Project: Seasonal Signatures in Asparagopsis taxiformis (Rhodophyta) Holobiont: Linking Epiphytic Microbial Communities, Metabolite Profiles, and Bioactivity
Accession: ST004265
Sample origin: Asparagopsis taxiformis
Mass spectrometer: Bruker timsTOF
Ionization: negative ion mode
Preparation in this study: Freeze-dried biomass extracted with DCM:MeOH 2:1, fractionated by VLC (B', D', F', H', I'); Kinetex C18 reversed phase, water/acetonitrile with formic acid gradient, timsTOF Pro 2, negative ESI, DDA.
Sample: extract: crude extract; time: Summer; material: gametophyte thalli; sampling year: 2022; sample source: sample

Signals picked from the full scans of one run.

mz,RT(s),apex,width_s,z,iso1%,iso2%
517.2855,474,2.5e3,21,-,-,-
694.9357,475,4.0e3,4,-,-,-
692.9379,475,3.8e3,5,-,-,-
542.3471,475,3.6e3,6,-,-,-
526.3516,475,3.4e3,6,-,-,-
395.2568,475,2.5e3,6,-,-,-
690.9402,475,1.8e3,12,-,-,-
134.9732,475,1.4e3,10,-,-,-
504.3097,477,2.6e3,5,-,-,-
535.2871,480,3.9e3,5,-,-,-
573.3267,480,3.1e3,8,-,-,-
253.0934,480,3.0e3,11,-,-,-
640.1681,480,2.8e3,9,-,-,-
619.2356,480,2.6e3,10,-,-,-
240.7926,480,2.2e3,95,-,-,-
447.2756,481,3.1e3,5,-,-,-
571.2508,481,2.9e3,5,-,-,-
351.7805,481,2.9e3,5,-,-,-
242.7904,481,2.8e3,140,-,-,-
490.8274,481,2.4e3,7,-,-,-
583.0446,483,3.1e3,5,-,-,-
557.8308,483,1.9e3,8,-,-,-
623.3208,484,2.1e3,4,-,-,-
383.1750,484,1.3e3,14,-,-,-
277.2178,485,4.2e3,11,-,-,-
250.1452,486,3.6e3,4,-,-,-
367.1636,486,1.6e3,22,-,-,-
419.1518,486,1.5e3,23,-,-,-
690.1816,486,1.4e3,4,-,-,-
485.7720,487,2.7e3,19,-,-,-
857.4735,488,2.3e3,4,-,-,-
637.3356,489,1.3e3,4,-,-,-
461.3304,491,3.1e3,7,-,-,-
315.2101,491,3.1e3,12,-,-,-
429.2476,492,2.5e3,70,-,-,-
770.8857,493,4.2e3,10,-,-,-
513.3258,493,2.7e3,5,-,-,-
165.0410,493,2.6e3,5,-,-,-
480.3096,495,4.7e3,6,-,-,-
493.3571,495,4.4e3,5,-,-,-
772.8847,495,2.7e3,9,-,-,-
295.2122,495,1.9e3,5,-,-,-
134.9733,497,1.7e3,10,-,-,-
554.3826,498,2.2e3,11,-,-,-
571.8460,500,2.0e3,12,-,-,-
489.1900,500,1.3e3,11,-,-,-
443.1420,501,2.4e3,47,-,-,-
421.2959,504,2.3e3,7,-,-,-
345.2831,504,1.5e3,33,-,-,-
582.3785,505,3.9e3,7,-,-,-
499.7879,505,2.9e3,15,-,-,-
523.2728,507,1.6e3,8,-,-,-
547.3177,507,1.6e3,7,-,-,-
431.6891,508,4.2e3,5,-,-,-
723.4733,508,4.2e3,5,-,-,-
184.8639,508,2.1e3,38,-,-,-
532.3413,509,3.9e3,6,-,-,-
539.3414,509,3.2e3,5,-,-,-
437.0727,509,2.9e3,7,-,-,-
511.3272,509,1.8e3,20,-,-,-
414.9067,511,4.5e3,7,-,-,-
689.4472,511,3.4e3,6,-,-,-
301.2175,512,4.2e3,14,-,-,-
624.9662,512,2.1e3,9,-,-,-
662.9384,512,2.0e3,10,-,-,-
619.4628,514,4.6e3,6,-,-,-
525.3436,514,4.0e3,26,-,-,-
343.2679,514,2.7e3,45,-,-,-
660.9410,514,2.0e3,10,-,-,-
433.3328,515,3.7e3,6,-,-,-
649.3811,515,2.8e3,6,-,-,-
403.2889,516,1.5e3,24,-,-,-
427.3794,517,3.1e3,8,-,-,-
489.2691,517,1.2e3,17,-,-,-
545.3891,518,3.6e3,5,-,-,-
585.8619,518,2.7e3,10,-,-,-
154.9477,518,1.6e3,25,-,-,-
800.8977,519,3.7e3,18,-,-,-
786.8380,519,3.3e3,8,-,-,-
788.8348,519,3.1e3,8,-,-,-
764.9216,521,3.5e3,17,-,-,-
802.8951,521,2.5e3,17,-,-,-
892.8326,521,2.3e3,17,-,-,-
365.2189,521,2.1e3,42,-,-,-
659.0064,521,1.9e3,8,-,-,-
766.9191,521,1.5e3,12,-,-,-
541.8348,521,1.3e3,13,-,-,-
691.2873,522,3.0e3,57,-,-,-
526.3474,522,1.4e3,20,-,-,-
513.8035,523,2.8e3,16,-,-,-
467.2323,526,4.6e3,66,-,-,-
334.3118,526,3.3e3,6,-,-,-
522.3832,526,2.6e3,13,-,-,-
501.0833,526,2.4e3,18,-,-,-
554.3828,526,1.4e3,6,-,-,-
198.8400,526,1.2e3,7,-,-,-
542.4060,528,3.6e3,7,-,-,-
503.0811,528,1.4e3,10,-,-,-
576.4307,529,2.4e3,6,-,-,-
276.7997,529,1.2e3,9,-,-,-
305.2488,531,4.5e3,12,-,-,-
428.3380,531,3.6e3,9,-,-,-
350.3069,531,3.4e3,14,-,-,-
467.3189,531,3.2e3,7,-,-,-
468.2345,531,1.8e3,43,-,-,-
681.3222,531,1.6e3,25,-,-,-
297.2441,532,1.6e3,39,-,-,-
284.2601,534,2.8e3,70,-,-,-
439.1720,535,4.1e3,8,-,-,-
599.8765,535,2.0e3,14,-,-,-
756.8901,535,1.9e3,11,-,-,-
476.2761,535,1.8e3,36,-,-,-
758.9125,535,1.5e3,7,-,-,-
728.9025,535,1.5e3,9,-,-,-
295.2264,537,4.5e3,8,-,-,-
345.0724,537,3.5e3,8,-,-,-
666.9515,537,3.3e3,14,-,-,-
639.0237,537,3.2e3,7,-,-,-
754.8924,537,3.0e3,14,-,-,-
355.2124,537,2.5e3,7,-,-,-
720.9485,537,2.0e3,7,-,-,-
708.9044,537,2.0e3,11,-,-,-
756.9243,537,1.7e3,7,-,-,-
798.8818,537,1.4e3,8,-,-,-
527.8193,539,3.2e3,17,-,-,-
355.3221,539,2.2e3,13,-,-,-
702.3310,539,1.7e3,31,-,-,-
674.9996,539,1.7e3,12,-,-,-
425.1853,540,2.1e3,26,-,-,-
666.3032,540,1.6e3,37,-,-,-
236.1060,540,1.1e3,15,-,-,-
680.3183,542,4.1e3,42,-,-,-
516.2885,542,4.1e3,38,-,-,-
411.1697,542,2.6e3,133,-,-,-
804.9110,542,2.0e3,13,-,-,-
496.2822,542,1.6e3,34,-,-,-
154.9475,542,1.4e3,12,-,-,-
766.9367,544,4.3e3,17,-,-,-
802.9124,544,2.7e3,17,-,-,-
894.8475,544,1.9e3,7,-,-,-
768.9340,544,1.4e3,10,-,-,-
172.9581,545,1.6e3,38,-,-,-
576.4306,547,3.9e3,7,-,-,-
331.2650,547,2.6e3,9,-,-,-
489.1905,547,1.5e3,44,-,-,-
755.6393,549,2.2e3,9,-,-,-
236.9165,549,2.0e3,52,-,-,-
689.5227,549,1.7e3,7,-,-,-
815.5876,549,1.3e3,24,-,-,-
487.1928,549,1.3e3,30,-,-,-
613.8927,552,2.3e3,7,-,-,-
604.4268,554,4.5e3,11,-,-,-
869.5088,554,3.4e3,11,1,53,-
634.4731,554,3.2e3,9,-,-,-
547.4219,554,2.3e3,14,-,-,-
446.2420,556,4.1e3,62,-,-,-
541.8349,556,3.7e3,20,-,-,-
730.9594,556,2.0e3,9,-,-,-
443.1226,558,3.9e3,7,-,-,-
479.0997,558,3.6e3,7,-,-,-
481.0956,558,2.5e3,7,-,-,-
888.5759,558,2.0e3,19,-,-,-
656.9907,560,3.3e3,19,-,-,-
658.9892,560,2.4e3,19,-,-,-
447.2383,560,2.1e3,56,-,-,-
299.0268,562,2.1e3,9,-,-,-
687.4685,564,2.2e3,8,-,-,-
411.2584,564,1.5e3,42,-,-,-
599.5445,565,4.4e3,17,1,57,-
997.4222,565,2.8e3,8,-,-,-
513.3589,565,1.2e3,15,-,-,-
575.2732,567,3.9e3,8,-,-,-
611.2495,567,2.3e3,8,-,-,-
198.8401,567,2.3e3,28,-,-,-
555.3919,567,2.0e3,8,-,-,-
621.4424,569,4.6e3,8,-,-,-
196.8429,569,3.7e3,22,-,-,-
632.4568,569,1.9e3,15,-,-,-
871.5250,569,1.7e3,8,-,-,-
679.2759,569,1.4e3,29,-,-,-
787.5585,569,1.1e3,22,-,-,-
555.8504,571,3.8e3,17,-,-,-
417.3412,571,2.9e3,31,-,-,-
813.5731,571,2.6e3,39,1,63,-
652.2881,571,2.1e3,9,-,-,-
419.1518,571,1.7e3,41,-,-,-
238.9126,571,1.6e3,38,-,-,-
380.7143,571,1.5e3,31,-,-,-
495.3180,571,1.4e3,32,-,-,-
720.2956,575,4.2e3,9,-,-,-
776.8778,575,3.8e3,9,-,-,-
778.8733,575,3.1e3,7,-,-,-
328.2870,575,2.3e3,7,-,-,-
603.4328,575,1.8e3,9,-,-,-
122.9698,577,2.8e3,13,-,-,-
780.9520,577,2.3e3,7,-,-,-
472.3146,577,1.8e3,7,-,-,-
365.2194,577,1.2e3,11,-,-,-
392.3148,579,4.4e3,11,-,-,-
653.4284,579,2.3e3,26,-,-,-
582.3580,579,1.3e3,13,-,-,-
479.3054,579,1.3e3,15,-,-,-
555.2673,580,2.9e3,116,-,-,-
679.4514,580,2.0e3,13,-,-,-
646.4720,580,1.8e3,9,-,-,-
651.4963,582,3.7e3,8,-,-,-
315.2099,582,3.5e3,15,-,-,-
625.5597,582,3.0e3,11,1,59,-
560.2790,584,1.4e3,11,-,-,-
1003.3861,586,4.1e3,11,1,53,54
369.3011,586,4.0e3,8,-,-,-
666.3029,586,3.5e3,21,-,-,-
531.0935,586,3.0e3,8,-,-,-
536.2948,586,2.2e3,19,-,-,-
874.8225,586,1.9e3,8,-,-,-
511.2605,586,1.8e3,108,-,-,-
382.3771,586,1.7e3,21,-,-,-
435.2972,586,1.6e3,78,-,-,-
405.0370,588,4.6e3,19,-,-,-
332.2968,588,4.4e3,19,-,-,-
305.0042,588,2.5e3,15,-,-,-
677.2812,588,1.7e3,21,-,-,-
456.2695,588,1.3e3,8,-,-,-
488.2574,590,4.0e3,9,-,-,-
612.2711,590,3.3e3,9,-,-,-
345.0154,590,2.3e3,13,-,-,-
485.4571,590,1.9e3,23,-,-,-
678.2779,590,1.7e3,13,-,-,-
446.2425,590,1.2e3,13,-,-,-
473.2826,592,3.4e3,30,-,-,-
569.8662,592,3.0e3,21,-,-,-
929.3598,592,2.1e3,9,-,-,-
221.1548,592,1.7e3,111,-,-,-
228.8331,592,1.6e3,36,-,-,-
140.9381,594,4.5e3,36,-,-,-
238.9127,594,1.3e3,11,-,-,-
757.6571,595,3.8e3,8,-,-,-
651.2442,595,2.2e3,15,-,-,-
578.2275,595,1.5e3,9,-,-,-
715.5005,597,4.1e3,13,1,40,-
126.9216,597,3.2e3,116,-,-,-
605.2820,599,4.5e3,9,-,-,-
421.2816,599,1.7e3,110,-,-,-
480.9535,601,3.8e3,9,-,-,-
591.4611,601,3.2e3,17,-,-,-
630.4781,601,3.2e3,15,1,52,-
352.2053,601,1.4e3,13,-,-,-
741.5156,603,4.4e3,13,1,51,-
124.9245,603,3.5e3,103,-,-,-
367.3582,607,4.3e3,21,-,-,-
239.0604,607,2.7e3,13,-,-,-
626.2709,607,2.6e3,13,-,-,-
165.0413,607,2.4e3,8,-,-,-
977.6417,607,2.4e3,19,-,-,-
702.3050,607,1.6e3,13,-,-,-
689.4918,607,1.6e3,9,-,-,-
313.0789,609,4.3e3,9,-,-,-
799.5574,609,1.8e3,73,-,-,-
328.2870,611,4.1e3,9,-,-,-
408.8244,611,3.3e3,9,-,-,-
745.5023,611,3.3e3,11,1,55,-
538.4479,611,2.9e3,13,-,-,-
807.5293,611,2.8e3,13,-,-,-
734.3096,611,2.4e3,9,-,-,-
609.2334,611,2.3e3,8,-,-,-
767.5299,611,1.6e3,15,-,-,-
297.2440,611,1.1e3,11,-,-,-
351.2033,612,4.4e3,142,-,-,-
583.8816,612,2.9e3,23,-,-,-
729.5170,612,1.8e3,11,-,-,-
832.3236,614,4.5e3,36,1,37,-
818.3083,614,3.4e3,34,1,35,-
526.3129,616,1.4e3,51,-,-,-
658.5095,616,1.3e3,11,-,-,-
645.5115,618,1.3e3,26,-,-,-
644.4934,618,1.2e3,15,-,-,-
218.8312,620,2.9e3,142,-,-,-
678.2786,620,2.2e3,47,-,-,-
625.5052,620,1.7e3,28,-,-,-
411.2575,620,1.4e3,21,-,-,-
779.5176,622,2.5e3,52,-,-,-
689.3155,622,2.2e3,26,-,-,-
679.2767,622,2.1e3,100,-,-,-
352.2057,622,1.4e3,28,-,-,-
631.4620,624,4.4e3,13,1,41,-
214.8353,624,3.0e3,47,-,-,-
647.4573,624,2.6e3,8,-,-,-
688.4944,624,1.9e3,17,-,-,-
641.3062,624,1.6e3,9,-,-,-
847.5636,626,4.1e3,9,1,54,-
182.9890,628,4.5e3,179,-,-,-
835.5606,628,4.2e3,13,1,45,-
733.5027,628,3.7e3,21,1,55,-
491.3741,628,3.4e3,8,-,-,-
683.4936,628,3.3e3,8,-,-,-
493.3907,628,1.7e3,17,-,-,-
927.4698,629,4.6e3,15,1,62,-
297.0481,629,4.2e3,6,-,-,-
905.4416,629,3.5e3,9,-,-,-
931.4571,629,2.9e3,6,-,-,-
724.4567,629,2.7e3,111,-,-,-
367.2628,629,1.8e3,42,-,-,-
365.2653,631,4.5e3,34,-,-,-
548.4250,631,3.6e3,105,-,-,-
837.5722,631,3.6e3,28,1,51,-
833.3651,631,3.1e3,8,-,-,-
276.8750,631,1.6e3,43,-,-,-
688.4239,631,1.3e3,26,-,-,-
239.0944,631,1.2e3,8,-,-,-
689.0783,631,1.1e3,15,-,-,-
523.3931,633,2.8e3,114,-,-,-
363.1852,633,2.6e3,115,-,-,-
597.8979,633,2.0e3,25,-,-,-
750.3049,633,2.0e3,11,-,-,-
777.5291,633,1.7e3,13,-,-,-
228.8332,633,1.6e3,40,-,-,-
378.2965,633,1.4e3,53,-,-,-
418.3437,637,2.4e3,74,-,-,-
695.4760,637,2.1e3,40,-,-,-
710.2638,637,1.4e3,8,-,-,-
344.2809,639,4.5e3,15,-,-,-
734.3097,639,3.7e3,28,-,-,-
769.4867,639,3.4e3,89,1,56,-
328.2854,639,3.0e3,17,-,-,-
411.2906,639,2.2e3,11,-,-,-
726.2603,639,2.2e3,8,-,-,-
345.2837,639,1.9e3,71,-,-,-
581.5248,639,1.4e3,9,-,-,-
198.8976,641,2.8e3,43,-,-,-
695.4280,641,2.4e3,8,-,-,-
549.4230,641,2.0e3,82,-,-,-
131.9446,641,1.4e3,25,-,-,-
553.3131,641,1.3e3,17,-,-,-
486.2731,641,1.2e3,8,-,-,-
732.2950,643,3.6e3,7,-,-,-
849.5759,643,3.4e3,9,-,-,-
585.3604,643,2.4e3,76,-,-,-
760.6202,643,1.7e3,40,-,-,-
590.3395,645,4.1e3,61,-,-,-
501.4170,645,4.0e3,65,-,-,-
850.5066,645,3.8e3,43,1,43,-
717.6114,645,3.4e3,74,-,-,-
536.3534,645,3.3e3,54,-,-,-
419.1518,645,3.0e3,77,-,-,-
515.2821,645,2.8e3,67,-,-,-
383.1752,645,2.4e3,81,-,-,-
703.1533,645,1.3e3,13,-,-,-
495.3226,646,4.5e3,13,-,-,-
196.8430,646,4.2e3,35,-,-,-
561.4384,646,3.9e3,59,-,-,-
534.3025,646,3.7e3,9,-,-,-
738.4723,646,3.6e3,44,-,-,-
861.5772,646,3.3e3,9,-,-,-
804.5005,646,3.0e3,40,1,54,-
481.3034,646,3.0e3,101,-,-,-
732.3314,646,3.0e3,24,-,-,-
719.6806,646,2.4e3,15,2,60,-
198.8401,646,2.3e3,48,-,-,-
656.3088,646,2.3e3,13,-,-,-
718.8959,646,2.2e3,13,-,-,-
531.3730,646,2.1e3,82,-,-,-
718.9953,646,2.0e3,13,-,-,-
455.2718,646,1.7e3,76,-,-,-
731.4383,646,1.7e3,41,-,-,-
171.1029,646,1.6e3,53,-,-,-
487.3654,646,1.5e3,38,-,-,-
841.5967,646,1.5e3,13,-,-,-
174.0773,646,1.4e3,13,-,-,-
757.5245,646,1.2e3,27,-,-,-
719.5502,648,4.6e3,24,1,54,-
840.4776,648,3.8e3,43,1,51,47
479.3056,648,3.6e3,67,-,-,-
539.3267,648,3.6e3,72,-,-,-
525.3109,648,3.0e3,116,1,49,-
679.4500,648,2.9e3,57,-,-,-
719.7077,648,2.5e3,13,3,76,-
718.8635,648,2.5e3,11,-,-,-
718.7257,648,2.3e3,9,-,-,-
719.7557,648,2.2e3,9,-,-,-
718.8086,648,2.2e3,9,-,-,-
719.1630,648,2.2e3,13,-,-,-
719.9145,648,2.1e3,11,-,-,-
719.8800,648,2.0e3,9,-,-,-
320.9984,648,2.0e3,9,-,-,-
719.8493,648,2.0e3,13,3,72,-
569.2827,648,2.0e3,57,-,-,-
719.4506,648,1.8e3,13,3,123,-
661.5802,648,1.8e3,9,-,-,-
433.2636,648,1.8e3,79,-,-,-
606.4480,648,1.7e3,37,-,-,-
704.8743,648,1.6e3,11,-,-,-
657.3347,648,1.5e3,32,-,-,-
705.0425,648,1.4e3,11,-,-,-
236.1064,648,1.3e3,26,-,-,-
612.3852,648,1.3e3,26,-,-,-
1173.7612,650,3.9e3,13,1,69,-
569.3292,650,3.4e3,65,1,50,59
718.5867,650,3.1e3,23,-,-,-
1211.7530,650,3.0e3,13,1,84,69
719.6083,650,2.8e3,13,-,-,-
